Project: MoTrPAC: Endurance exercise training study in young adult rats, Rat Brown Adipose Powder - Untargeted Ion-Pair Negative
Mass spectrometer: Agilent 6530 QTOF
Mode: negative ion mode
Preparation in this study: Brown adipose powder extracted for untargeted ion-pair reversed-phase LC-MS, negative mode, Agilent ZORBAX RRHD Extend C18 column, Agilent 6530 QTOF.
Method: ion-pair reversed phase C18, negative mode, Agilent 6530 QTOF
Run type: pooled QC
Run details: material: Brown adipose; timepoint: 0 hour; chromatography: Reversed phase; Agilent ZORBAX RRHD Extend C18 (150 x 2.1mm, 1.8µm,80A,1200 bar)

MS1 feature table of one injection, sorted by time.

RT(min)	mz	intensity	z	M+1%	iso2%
2.39	772.410	4.7e3	-	-	-
2.39	615.311	4.5e3	-	-	-
2.39	270.006	4.5e3	-	-	-
2.39	600.155	4.3e3	1	43	59
2.39	760.368	4.2e3	-	-	-
2.39	459.125	4.2e3	-	-	-
2.39	454.301	4.2e3	-	-	-
2.39	462.233	4.1e3	-	-	-
2.39	600.357	4.0e3	-	-	-
2.39	471.166	3.9e3	-	-	-
2.39	430.162	3.8e3	-	-	-
2.39	386.155	3.8e3	-	-	-
2.39	576.162	3.6e3	1	43	-
2.39	375.012	3.6e3	-	-	-
2.39	458.233	3.5e3	-	-	-
2.39	588.321	3.5e3	-	-	-
2.39	462.139	3.4e3	1	49	-
2.39	538.218	3.3e3	-	-	-
2.39	760.456	3.2e3	-	-	-
2.39	555.235	3.1e3	-	-	-
2.39	452.207	3.1e3	-	-	-
2.39	589.257	2.9e3	-	-	-
2.39	446.171	2.9e3	-	-	-
2.39	683.278	2.8e3	-	-	-
2.39	558.164	2.8e3	-	-	-
2.39	665.304	2.8e3	-	-	-
2.39	549.218	2.8e3	-	-	-
2.39	493.109	2.8e3	-	-	-
2.39	919.465	2.8e3	-	-	-
2.39	747.212	2.7e3	1	56	-
2.39	570.201	2.6e3	-	-	-
2.39	487.088	2.6e3	-	-	-
2.39	621.330	2.6e3	-	-	-
2.39	618.326	2.6e3	-	-	-
2.39	569.188	2.5e3	-	-	-
2.39	609.289	2.5e3	-	-	-
2.39	533.213	2.5e3	-	-	-
2.39	907.511	2.4e3	-	-	-
2.39	323.123	2.3e3	-	-	-
2.39	611.305	2.3e3	-	-	-
2.39	596.134	2.2e3	-	-	-
2.39	599.248	2.2e3	-	-	-
2.39	573.209	2.2e3	-	-	-
2.40	536.219	8.6e3	-	-	-
2.40	396.139	8.2e3	1	24	-
2.40	453.194	7.7e3	-	-	-
2.40	179.057	6.0e3	-	-	-
2.40	429.104	6.0e3	-	-	-
2.40	600.251	5.8e3	-	-	-
2.40	110.025	5.2e3	-	-	-
2.40	547.150	4.8e3	-	-	-
2.40	618.223	4.8e3	1	38	52
2.40	448.193	4.8e3	-	-	-
2.40	135.105	4.1e3	-	-	-
2.40	582.180	4.1e3	-	-	-
2.40	438.050	4.0e3	-	-	-
2.40	541.130	4.0e3	-	-	-
2.40	276.026	3.8e3	-	-	-
2.40	252.049	3.6e3	-	-	-
2.40	683.363	3.6e3	-	-	-
2.40	530.198	3.3e3	-	-	-
2.40	173.963	3.3e3	-	-	-
2.40	612.203	3.3e3	-	-	-
2.40	583.299	3.0e3	-	-	-
2.40	435.240	2.9e3	-	-	-
2.40	308.047	2.9e3	-	-	-
2.40	606.176	2.8e3	-	-	-
2.40	523.062	2.7e3	-	-	-
2.40	424.139	2.7e3	-	-	-
2.40	583.239	2.7e3	-	-	-
2.40	279.039	2.6e3	-	-	-
2.40	735.259	2.6e3	-	-	-
2.40	461.125	2.6e3	-	-	-
2.40	777.320	2.5e3	-	-	-
2.40	549.148	2.5e3	-	-	-
2.40	765.276	2.3e3	-	-	-
2.40	759.351	2.3e3	-	-	-
2.40	435.037	2.3e3	-	-	-
2.40	133.924	2.3e3	-	-	-
2.42	447.173	1.1e4	-	-	-
2.42	402.159	8.2e3	-	-	-
2.42	100.934	7.2e3	-	-	-
2.42	441.153	6.1e3	-	-	-
2.42	388.052	5.8e3	-	-	-
2.42	529.177	5.4e3	-	-	-
2.42	606.271	4.5e3	-	-	-
2.42	246.028	3.5e3	-	-	-
2.42	782.232	2.5e3	-	-	-
2.42	588.203	2.4e3	-	-	-
2.42	529.080	2.4e3	-	-	-
2.42	694.207	2.3e3	-	-	-
2.44	523.158	4.4e3	-	-	-
2.44	623.134	3.6e3	1	46	60
2.44	523.058	3.6e3	-	-	-
2.44	700.227	3.1e3	-	-	-
2.44	303.943	2.9e3	-	-	-
2.44	436.096	2.8e3	-	-	-
2.44	511.105	2.6e3	-	-	-
2.44	605.163	2.6e3	-	-	-
2.44	543.129	2.5e3	-	-	-
2.44	396.068	2.4e3	-	-	-
2.45	487.132	7.9e3	1	24	-
2.45	470.057	6.1e3	-	-	-
2.45	79.958	3.5e3	-	-	-
2.45	390.054	3.5e3	-	-	-
2.45	446.067	3.3e3	-	-	-
2.45	200.057	3.2e3	-	-	-
2.45	505.087	3.1e3	-	-	-
2.47	452.084	5.8e3	1	24	-
2.47	111.021	4.3e3	-	-	-
2.47	416.017	4.0e3	-	-	-
2.47	552.060	3.8e3	1	41	49
2.47	478.144	3.7e3	-	-	-
2.47	534.085	3.6e3	-	-	-
2.47	352.010	3.3e3	-	-	-
2.47	546.041	3.0e3	-	-	-
2.47	472.055	2.9e3	-	-	-
2.47	634.062	2.6e3	-	-	-
2.47	359.089	2.3e3	-	-	-
2.47	345.991	2.3e3	-	-	-
2.49	325.065	1.1e4	1	24	-
2.49	118.929	5.0e3	-	-	-
2.49	401.051	4.9e3	-	-	-
2.49	407.068	3.2e3	-	-	-
2.49	628.044	3.1e3	-	-	-
2.49	494.072	2.7e3	-	-	-
2.49	458.928	2.4e3	-	-	-
2.49	412.067	2.3e3	-	-	-
2.50	441.007	5.4e3	-	-	-
2.50	423.031	3.9e3	-	-	-
2.50	505.032	2.9e3	-	-	-
2.50	382.980	2.7e3	-	-	-
2.50	451.984	2.7e3	-	-	-
2.50	134.047	2.4e3	-	-	-
2.50	347.046	2.3e3	-	-	-
2.52	640.966	2.8e3	-	-	-
2.52	443.002	2.4e3	-	-	-
2.54	412.934	2.8e3	-	-	-
2.54	545.011	2.4e3	-	-	-
2.54	455.995	2.2e3	-	-	-
2.54	531.980	2.2e3	-	-	-
2.55	593.953	2.3e3	-	-	-
2.57	381.009	9.8e3	1	20	-
2.57	463.012	5.8e3	-	-	-
2.57	558.963	3.6e3	-	-	-
2.57	478.978	2.2e3	-	-	-
2.57	605.911	2.2e3	-	-	-
2.59	474.968	8.1e3	1	22	44
2.59	556.970	6.2e3	-	-	-
2.59	267.935	4.2e3	-	-	-
2.59	638.973	3.9e3	-	-	-
2.59	598.956	3.4e3	-	-	-
2.59	429.949	3.1e3	-	-	-
2.59	189.957	2.7e3	-	-	-
2.59	529.924	2.7e3	-	-	-
2.59	532.920	2.6e3	-	-	-
2.59	592.938	2.5e3	-	-	-
2.59	562.985	2.5e3	-	-	-
2.60	216.854	1.1e4	-	-	-
2.60	398.982	9.4e3	-	-	-
2.60	374.992	8.4e3	-	-	-
2.60	480.985	6.2e3	-	-	-
2.60	249.979	4.8e3	-	-	-
2.60	574.947	4.0e3	-	-	-
2.60	318.975	3.4e3	-	-	-
2.60	206.011	3.2e3	-	-	-
2.60	511.951	3.0e3	-	-	-
2.60	580.986	2.9e3	1	31	-
2.60	223.020	2.6e3	-	-	-
2.60	494.938	2.6e3	-	-	-
2.60	656.951	2.2e3	-	-	-
2.62	236.972	7.7e3	-	-	-
2.62	392.965	6.6e3	-	-	-
2.62	498.983	5.2e3	-	-	-
2.62	456.995	4.8e3	-	-	-
2.62	576.940	3.7e3	1	37	53
2.62	368.924	3.1e3	-	-	-
2.62	435.964	2.7e3	-	-	-
2.62	621.000	2.5e3	-	-	-
2.64	400.978	3.7e3	-	-	-
2.64	482.981	3.4e3	-	-	-
2.64	492.946	3.2e3	-	-	-
2.64	510.933	2.7e3	-	-	-
2.64	296.901	2.6e3	-	-	-
2.64	396.875	2.4e3	-	-	-
2.65	316.979	6.6e3	-	-	-
2.65	538.997	3.9e3	-	-	-
2.65	532.926	2.3e3	-	-	-
2.65	518.949	2.3e3	-	-	-
2.65	390.860	2.2e3	-	-	-
2.67	370.919	2.5e3	-	-	-
2.67	440.967	2.3e3	-	-	-
2.69	394.961	3.1e3	-	-	-
2.70	352.947	2.4e3	-	-	-
2.77	276.942	4.2e3	-	-	-
2.80	358.946	3.3e3	-	-	-
2.80	376.920	2.5e3	-	-	-
2.95	305.023	5.7e3	-	-	-
2.95	211.064	2.4e3	-	-	-
2.97	129.061	9.3e3	-	-	-
